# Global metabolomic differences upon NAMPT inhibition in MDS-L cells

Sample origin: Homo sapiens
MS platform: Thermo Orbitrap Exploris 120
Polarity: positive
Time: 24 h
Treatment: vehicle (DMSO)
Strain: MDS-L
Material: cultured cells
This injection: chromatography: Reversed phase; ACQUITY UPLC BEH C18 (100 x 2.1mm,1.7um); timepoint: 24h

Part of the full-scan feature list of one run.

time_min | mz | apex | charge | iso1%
2.37 | 114.128 | 3.6e4 | - | -
2.37 | 365.135 | 3.2e5 | 1 | 21
2.37 | 440.421 | 1.3e5 | - | -
2.37 | 330.264 | 1.1e5 | - | -
2.37 | 702.214 | 8.7e4 | 1 | 48
2.37 | 428.373 | 8.5e4 | - | -
2.37 | 724.145 | 4.0e4 | - | -
2.37 | 134.095 | 3.3e4 | - | -
2.38 | 79.029 | 1.2e5 | - | -
2.38 | 851.559 | 3.6e4 | - | -
2.38 | 459.356 | 7.8e4 | - | -
2.38 | 445.257 | 7.7e4 | - | -
2.38 | 103.956 | 6.6e4 | - | -
2.38 | 90.507 | 4.7e4 | - | -
2.38 | 119.086 | 3.5e4 | - | -
2.38 | 430.390 | 7.8e4 | - | -
2.38 | 131.904 | 5.3e4 | - | -
2.39 | 383.204 | 7.5e4 | - | -
2.39 | 111.020 | 3.9e5 | - | -
2.39 | 444.309 | 3.0e5 | 1 | 31
2.39 | 82.048 | 9.0e4 | - | -
2.39 | 67.042 | 8.8e4 | - | -
2.39 | 493.314 | 6.4e4 | - | -
2.39 | 221.154 | 5.6e4 | - | -
2.39 | 306.264 | 4.2e4 | - | -
2.39 | 710.167 | 3.6e4 | - | -
2.39 | 183.988 | 3.5e4 | - | -
2.39 | 723.144 | 3.2e4 | - | -
2.39 | 769.557 | 2.9e4 | - | -
2.39 | 876.571 | 2.7e4 | - | -
2.40 | 469.099 | 7.0e4 | - | -
2.40 | 449.287 | 6.5e4 | - | -
2.40 | 159.969 | 6.1e4 | - | -
2.40 | 751.547 | 4.5e4 | - | -
2.40 | 431.392 | 3.4e4 | - | -
2.40 | 133.905 | 2.6e4 | - | -
2.40 | 101.071 | 1.7e5 | - | -
2.40 | 405.261 | 1.3e5 | - | -
2.40 | 445.120 | 1.0e5 | - | -
2.40 | 74.060 | 7.1e4 | - | -
2.40 | 167.070 | 5.1e4 | - | -
2.40 | 428.337 | 4.7e4 | - | -
2.40 | 356.279 | 4.1e4 | - | -
2.40 | 242.096 | 4.1e4 | - | -
2.40 | 200.201 | 3.5e4 | - | -
2.40 | 572.437 | 3.3e4 | - | -
2.40 | 447.904 | 3.0e4 | - | -
2.40 | 577.393 | 2.5e4 | - | -
2.41 | 361.235 | 1.3e5 | - | -
2.41 | 166.097 | 7.4e4 | - | -
2.41 | 850.555 | 6.6e4 | - | -
2.41 | 384.311 | 5.7e4 | - | -
2.41 | 125.071 | 4.9e4 | - | -
2.41 | 343.212 | 3.7e4 | - | -
2.41 | 80.037 | 2.7e5 | - | -
2.41 | 528.411 | 6.3e4 | - | -
2.41 | 484.384 | 5.7e4 | - | -
2.41 | 558.857 | 4.1e4 | - | -
2.41 | 361.222 | 3.7e4 | - | -
2.41 | 338.342 | 3.1e4 | - | -
2.41 | 533.366 | 2.6e4 | - | -
2.41 | 746.607 | 2.6e4 | - | -
2.42 | 154.990 | 2.9e5 | - | -
2.42 | 467.102 | 2.9e5 | 1 | 34
2.42 | 414.264 | 4.3e4 | - | -
2.42 | 685.204 | 3.8e4 | - | -
2.42 | 102.092 | 3.6e4 | - | -
2.42 | 207.124 | 3.0e4 | - | -
2.42 | 462.147 | 2.9e4 | - | -
2.42 | 319.225 | 2.5e4 | - | -
2.42 | 89.507 | 3.9e5 | - | -
2.42 | 279.159 | 2.6e5 | 1 | 13
2.42 | 149.023 | 9.6e4 | - | -
2.42 | 708.512 | 7.3e4 | - | -
2.42 | 440.358 | 5.5e4 | - | -
2.42 | 489.340 | 4.4e4 | - | -
2.42 | 205.086 | 2.9e4 | - | -
2.43 | 101.071 | 2.4e5 | - | -
2.43 | 111.092 | 2.3e5 | - | -
2.43 | 70.065 | 9.6e4 | - | -
2.43 | 108.068 | 7.9e4 | - | -
2.43 | 125.071 | 7.7e4 | - | -
2.43 | 149.082 | 6.6e4 | - | -
2.43 | 74.060 | 5.8e4 | - | -
2.43 | 109.076 | 4.5e4 | - | -
2.43 | 291.229 | 3.9e4 | - | -
2.43 | 138.066 | 3.6e4 | - | -
2.43 | 112.528 | 3.0e4 | - | -
2.43 | 401.287 | 1.4e5 | 1 | 24
2.43 | 396.333 | 5.9e4 | - | -
2.43 | 409.383 | 4.2e4 | - | -
2.43 | 424.363 | 4.1e4 | - | -
2.43 | 116.071 | 2.6e4 | - | -
2.44 | 313.235 | 2.2e5 | 1 | 19
2.44 | 357.262 | 1.9e5 | 1 | 25
2.44 | 380.337 | 7.3e4 | - | -
2.44 | 352.306 | 5.4e4 | - | -
2.44 | 712.235 | 2.9e4 | - | -
2.44 | 336.311 | 1.2e5 | 1 | 18
2.44 | 349.235 | 1.1e5 | - | -
2.44 | 320.864 | 5.4e4 | - | -
2.44 | 308.280 | 4.1e4 | - | -
2.44 | 702.501 | 3.6e4 | - | -
2.44 | 291.253 | 3.1e4 | - | -
2.44 | 709.516 | 2.7e4 | - | -
2.44 | 666.815 | 2.6e4 | - | -
2.44 | 384.266 | 2.5e4 | - | -
2.45 | 103.956 | 5.0e4 | - | -
2.45 | 90.008 | 2.6e4 | - | -
2.46 | 443.241 | 6.9e4 | - | -
2.46 | 459.236 | 6.3e4 | - | -
2.46 | 658.474 | 3.6e4 | - | -
2.46 | 536.166 | 3.1e4 | - | -
2.46 | 482.312 | 2.9e4 | - | -
2.46 | 663.430 | 2.7e4 | - | -
2.46 | 441.264 | 2.5e4 | - | -
2.46 | 371.183 | 1.0e5 | 1 | 26
2.46 | 269.209 | 7.3e4 | 1 | 14
2.46 | 684.204 | 5.3e4 | - | -
2.46 | 614.448 | 5.3e4 | 1 | 31
2.46 | 619.403 | 4.5e4 | - | -
2.46 | 760.823 | 4.2e4 | - | -
2.46 | 810.602 | 2.9e4 | - | -
2.46 | 784.583 | 2.5e4 | - | -
2.47 | 83.061 | 4.0e5 | - | -
2.47 | 99.055 | 3.8e5 | - | -
2.47 | 592.327 | 8.8e4 | 1 | 35
2.47 | 570.422 | 7.2e4 | 1 | 41
2.47 | 258.243 | 6.3e4 | - | -
2.47 | 95.061 | 6.2e4 | - | -
2.47 | 394.259 | 5.9e4 | - | -
2.47 | 569.251 | 3.0e4 | - | -
2.47 | 575.377 | 6.3e4 | 1 | 27
2.47 | 466.317 | 2.8e4 | - | -
2.47 | 531.351 | 8.1e4 | 1 | 39
2.47 | 526.395 | 6.5e4 | 1 | 21
2.48 | 394.329 | 3.2e4 | - | -
2.48 | 113.071 | 4.2e5 | - | -
2.48 | 99.055 | 3.1e5 | - | -
2.48 | 83.061 | 2.8e5 | - | -
2.48 | 487.324 | 9.2e4 | 1 | 29
2.48 | 388.851 | 4.0e4 | - | -
2.48 | 482.369 | 3.0e4 | - | -
2.48 | 111.522 | 2.8e4 | - | -
2.49 | 443.298 | 1.0e5 | 1 | 28
2.49 | 400.379 | 4.6e4 | - | -
2.49 | 441.189 | 3.6e4 | 1 | 28
2.49 | 678.479 | 3.5e4 | 1 | 49
2.49 | 683.434 | 2.6e4 | 1 | 37
2.49 | 399.272 | 8.5e4 | 1 | 20
2.49 | 634.453 | 4.9e4 | 1 | 36
2.49 | 369.384 | 4.8e4 | - | -
2.49 | 542.427 | 4.4e4 | 1 | 24
2.49 | 639.408 | 3.3e4 | - | -
2.49 | 422.348 | 3.1e4 | - | -
2.49 | 155.129 | 2.7e4 | - | -
2.49 | 547.382 | 2.5e4 | - | -
2.50 | 355.246 | 5.7e4 | - | -
2.50 | 602.351 | 6.9e4 | 1 | 34
2.50 | 487.340 | 4.5e4 | 1 | 30
2.50 | 579.275 | 2.9e4 | 1 | 45
2.50 | 503.356 | 2.5e4 | - | -
2.51 | 590.427 | 4.9e4 | 1 | 39
2.51 | 454.374 | 4.5e4 | - | -
2.51 | 498.400 | 4.4e4 | 1 | 22
2.51 | 595.382 | 3.4e4 | - | -
2.51 | 459.330 | 5.2e4 | 1 | 28
2.51 | 546.400 | 4.2e4 | 1 | 31
2.52 | 111.092 | 6.2e4 | - | -
2.52 | 551.356 | 4.8e4 | 1 | 33
2.52 | 507.330 | 8.5e4 | 1 | 30
2.52 | 838.839 | 8.3e4 | - | -
2.52 | 502.374 | 4.3e4 | - | -
2.52 | 510.277 | 3.7e4 | - | -
2.52 | 659.477 | 3.2e4 | 1 | 32
2.52 | 530.839 | 2.9e4 | - | -
2.52 | 459.236 | 2.5e4 | - | -
2.52 | 507.272 | 2.7e5 | 1 | 30
2.52 | 530.348 | 2.6e5 | 1 | 36
2.52 | 523.246 | 5.5e4 | 1 | 36
2.52 | 458.348 | 3.9e4 | - | -
2.52 | 578.348 | 3.8e4 | - | -
2.52 | 486.379 | 3.2e4 | - | -
2.53 | 463.303 | 1.1e5 | 1 | 24
2.53 | 190.135 | 8.7e4 | - | -
2.53 | 419.277 | 8.3e4 | - | -
2.53 | 442.353 | 5.6e4 | 1 | 25
2.53 | 85.076 | 3.2e5 | - | -
2.53 | 460.270 | 1.1e5 | - | -
2.53 | 375.251 | 7.5e4 | 1 | 22
2.53 | 386.327 | 6.5e4 | - | -
2.53 | 414.321 | 3.4e4 | - | -
2.54 | 363.251 | 3.7e5 | 1 | 22
2.54 | 398.327 | 4.9e4 | - | -
2.54 | 722.555 | 4.6e4 | - | -
2.55 | 415.303 | 1.1e5 | 1 | 22
2.55 | 443.241 | 5.3e4 | 1 | 36
2.55 | 443.807 | 3.6e4 | 2 | 43
2.55 | 410.348 | 3.3e4 | - | -
2.55 | 822.483 | 3.1e4 | - | -
2.55 | 548.314 | 3.1e4 | - | -
2.55 | 214.217 | 3.0e4 | - | -
2.55 | 438.379 | 2.7e4 | - | -
2.56 | 371.277 | 1.4e5 | 1 | 23
2.56 | 534.275 | 7.7e4 | 1 | 18
2.56 | 394.353 | 6.1e4 | - | -
2.56 | 692.835 | 5.8e4 | - | -
2.56 | 463.131 | 5.3e4 | - | -
2.56 | 445.120 | 3.8e4 | - | -
2.56 | 366.321 | 3.7e4 | - | -
2.56 | 511.199 | 3.7e4 | - | -
2.56 | 421.794 | 2.7e4 | - | -
2.56 | 350.327 | 1.2e5 | 1 | 16
2.56 | 770.851 | 1.2e5 | - | -
2.56 | 501.087 | 6.7e4 | 1 | 34
2.56 | 461.273 | 4.1e4 | - | -
2.56 | 508.189 | 4.0e4 | - | -
2.56 | 480.157 | 3.5e4 | - | -
2.56 | 322.295 | 3.4e4 | - | -
2.56 | 327.251 | 2.3e5 | 1 | 16
2.56 | 438.197 | 2.9e4 | - | -
2.57 | 392.280 | 3.3e4 | - | -
2.57 | 626.844 | 2.6e4 | - | -
2.57 | 453.168 | 2.5e4 | - | -
2.57 | 634.877 | 2.3e5 | - | -
2.57 | 624.848 | 6.8e4 | - | -
2.57 | 906.826 | 4.9e4 | - | -
2.57 | 456.839 | 3.3e4 | - | -
2.58 | 283.224 | 6.6e4 | - | -
2.58 | 737.503 | 2.9e4 | 1 | 56
2.58 | 169.145 | 2.7e4 | - | -
2.58 | 446.285 | 2.5e4 | - | -
2.58 | 311.219 | 3.8e4 | - | -
2.58 | 167.129 | 2.8e4 | - | -
2.59 | 688.521 | 8.6e4 | 1 | 43
2.59 | 693.476 | 6.7e4 | 1 | 32
2.59 | 502.293 | 4.9e4 | 1 | 29
2.60 | 649.450 | 9.6e4 | 1 | 35
2.60 | 122.071 | 2.9e4 | - | -
2.60 | 644.495 | 1.8e5 | 1 | 36
2.60 | 524.275 | 2.8e4 | - | -
2.61 | 378.322 | 3.0e4 | - | -
2.61 | 85.076 | 3.8e5 | - | -
2.61 | 83.061 | 2.6e5 | - | -
2.61 | 600.469 | 2.3e5 | 1 | 33
2.61 | 99.055 | 2.1e5 | - | -
2.61 | 87.092 | 1.2e5 | - | -
2.61 | 126.103 | 8.9e4 | - | -
2.61 | 111.092 | 6.2e4 | - | -
2.61 | 97.076 | 5.3e4 | - | -
2.61 | 110.071 | 4.7e4 | - | -
2.61 | 70.065 | 3.1e4 | - | -
2.61 | 101.035 | 2.7e4 | - | -
2.61 | 605.424 | 1.7e5 | 1 | 36
2.61 | 105.954 | 3.7e4 | - | -
2.61 | 676.265 | 3.4e4 | - | -
2.61 | 972.482 | 3.3e4 | 2 | 70
2.61 | 628.500 | 2.7e4 | - | -
2.62 | 556.442 | 4.7e5 | 1 | 31
2.62 | 700.314 | 3.9e5 | 1 | 42
2.62 | 561.398 | 3.5e5 | 1 | 34
2.62 | 795.263 | 1.8e5 | 1 | 32
2.62 | 710.395 | 1.1e5 | 1 | 42
2.62 | 863.250 | 1.1e5 | 1 | 39
2.62 | 974.959 | 1.1e5 | - | -
2.62 | 931.238 | 7.0e4 | 1 | 32
2.62 | 584.474 | 5.5e4 | 1 | 32
2.62 | 680.348 | 5.4e4 | 1 | 35
2.62 | 696.343 | 4.3e4 | 1 | 42
2.62 | 407.656 | 4.0e4 | - | -
2.62 | 203.143 | 3.6e4 | - | -
2.62 | 717.330 | 2.5e4 | - | -
2.63 | 540.447 | 1.2e5 | 1 | 36
2.63 | 675.262 | 9.0e4 | - | -
2.63 | 202.135 | 7.2e4 | - | -
2.63 | 149.082 | 3.0e4 | - | -
2.64 | 83.061 | 2.4e5 | - | -
2.64 | 113.071 | 3.4e5 | 1 | 6
2.64 | 99.055 | 2.8e5 | - | -
2.64 | 496.421 | 2.5e5 | 1 | 28
2.64 | 95.061 | 5.1e4 | - | -
2.64 | 82.053 | 2.6e4 | - | -
2.65 | 574.317 | 6.1e4 | 1 | 36
2.65 | 855.207 | 3.5e4 | - | -
2.65 | 548.301 | 3.5e5 | 1 | 29
2.65 | 452.395 | 3.1e5 | 1 | 27
2.65 | 531.274 | 2.5e5 | 1 | 33
2.65 | 569.230 | 1.6e5 | 1 | 38
2.65 | 604.364 | 7.2e4 | 1 | 38
2.65 | 567.892 | 4.0e4 | - | -
2.65 | 195.123 | 3.1e4 | - | -
2.65 | 610.317 | 2.8e4 | - | -
2.65 | 407.337 | 2.5e4 | - | -
2.65 | 363.311 | 1.3e5 | 1 | 23
2.65 | 151.096 | 3.7e4 | - | -
2.65 | 299.110 | 3.3e4 | - | -
2.66 | 407.277 | 3.7e4 | - | -
2.66 | 856.208 | 2.7e4 | - | -
2.66 | 83.061 | 1.9e5 | - | -
2.66 | 99.056 | 1.5e5 | - | -
2.66 | 450.322 | 1.2e5 | 1 | 29
2.66 | 111.092 | 8.3e4 | - | -
2.66 | 135.003 | 3.7e4 | - | -
2.66 | 510.277 | 2.5e4 | - | -
2.67 | 427.246 | 1.8e5 | 1 | 24
2.67 | 336.311 | 1.4e5 | 1 | 16
2.67 | 319.285 | 4.6e4 | - | -
2.68 | 906.826 | 5.4e4 | - | -
2.69 | 538.868 | 2.9e4 | - | -
2.70 | 770.851 | 1.2e5 | - | -
2.70 | 429.261 | 5.9e4 | 1 | 26
2.70 | 760.823 | 5.2e4 | - | -
2.70 | 110.522 | 4.9e4 | - | -
2.70 | 516.855 | 4.9e4 | 2 | 50
2.70 | 514.876 | 3.0e4 | - | -
2.71 | 392.280 | 3.5e4 | - | -
2.71 | 70.065 | 2.7e4 | - | -
2.71 | 113.071 | 4.4e5 | 1 | 3
2.71 | 83.061 | 3.7e5 | - | -
2.71 | 128.118 | 1.5e5 | - | -
2.71 | 87.092 | 1.1e5 | - | -
2.71 | 140.082 | 1.1e5 | - | -
2.71 | 126.103 | 9.6e4 | - | -
2.71 | 110.071 | 7.5e4 | - | -
2.71 | 111.092 | 7.0e4 | - | -
2.71 | 494.841 | 5.9e4 | 2 | 70
2.71 | 98.071 | 5.9e4 | - | -
2.71 | 95.061 | 5.0e4 | - | -
2.71 | 497.319 | 4.8e4 | 2 | 53
2.71 | 319.284 | 4.7e4 | 1 | 21
2.71 | 112.087 | 4.4e4 | - | -
2.71 | 101.035 | 4.3e4 | - | -
2.71 | 492.364 | 3.7e4 | 2 | 50
2.71 | 96.068 | 3.6e4 | - | -
2.71 | 107.061 | 3.3e4 | - | -
2.71 | 703.867 | 2.7e4 | - | -
2.71 | 129.066 | 2.6e4 | - | -
2.71 | 149.082 | 2.5e4 | - | -
2.71 | 694.832 | 2.4e4 | - | -
2.72 | 110.522 | 4.2e4 | - | -
2.72 | 472.828 | 9.2e4 | 2 | 42
2.73 | 99.055 | 3.9e5 | - | -
2.73 | 123.079 | 1.1e5 | - | -
2.73 | 475.306 | 6.0e4 | 2 | 59
2.73 | 470.351 | 4.9e4 | 2 | 48
2.73 | 122.071 | 4.7e4 | - | -
2.73 | 148.087 | 3.2e4 | - | -
2.73 | 136.087 | 2.8e4 | - | -
2.73 | 297.240 | 2.1e5 | 1 | 16
2.73 | 376.319 | 7.3e4 | 1 | 29
2.74 | 450.815 | 1.1e5 | 2 | 47
2.74 | 453.293 | 9.1e4 | 2 | 40
2.74 | 336.326 | 2.5e4 | - | -
2.74 | 448.337 | 4.6e4 | 2 | 64
2.75 | 431.280 | 7.3e4 | 2 | 40
2.75 | 427.246 | 6.9e4 | 1 | 27
2.75 | 450.322 | 5.8e4 | 1 | 24
2.75 | 428.802 | 6.6e4 | 2 | 45
2.75 | 194.118 | 3.0e4 | - | -
2.75 | 659.514 | 5.2e4 | - | -
2.76 | 614.484 | 2.5e5 | 1 | 36
2.76 | 147.984 | 8.7e4 | - | -
2.76 | 409.267 | 3.4e4 | - | -
2.76 | 598.848 | 2.5e4 | - | -
2.76 | 576.417 | 9.2e4 | - | -
2.76 | 795.544 | 3.7e4 | 1 | 38
2.76 | 790.590 | 3.6e4 | 1 | 45
2.77 | 83.061 | 4.5e5 | - | -
2.77 | 99.055 | 3.7e5 | - | -
2.77 | 87.092 | 3.4e5 | - | -
2.77 | 128.118 | 2.9e5 | - | -
2.77 | 126.103 | 1.8e5 | - | -
2.77 | 111.092 | 1.2e5 | - | -
2.77 | 140.082 | 1.2e5 | - | -
2.77 | 123.079 | 1.1e5 | - | -
2.77 | 97.076 | 1.0e5 | - | -
2.77 | 112.087 | 9.5e4 | - | -
2.77 | 110.071 | 7.9e4 | - | -
2.77 | 113.107 | 7.9e4 | - | -
2.77 | 153.113 | 7.6e4 | - | -
2.77 | 163.098 | 6.9e4 | - | -
2.77 | 98.071 | 6.1e4 | - | -
2.77 | 140.068 | 5.9e4 | - | -
2.77 | 70.065 | 5.5e4 | - | -
2.77 | 95.061 | 5.3e4 | - | -
2.77 | 72.081 | 4.8e4 | - | -
2.77 | 99.092 | 4.6e4 | - | -
2.77 | 110.522 | 4.4e4 | - | -
2.77 | 122.071 | 4.4e4 | - | -
2.77 | 138.103 | 3.7e4 | - | -
2.77 | 136.087 | 3.3e4 | - | -
2.77 | 125.107 | 3.2e4 | - | -
2.77 | 169.145 | 3.0e4 | - | -
2.77 | 528.438 | 2.9e4 | - | -
2.77 | 101.108 | 2.9e4 | - | -
2.77 | 152.118 | 2.8e4 | - | -
2.77 | 149.082 | 2.7e4 | - | -
2.77 | 140.118 | 2.6e4 | - | -
2.77 | 114.103 | 2.6e4 | - | -
2.77 | 352.321 | 2.6e4 | - | -
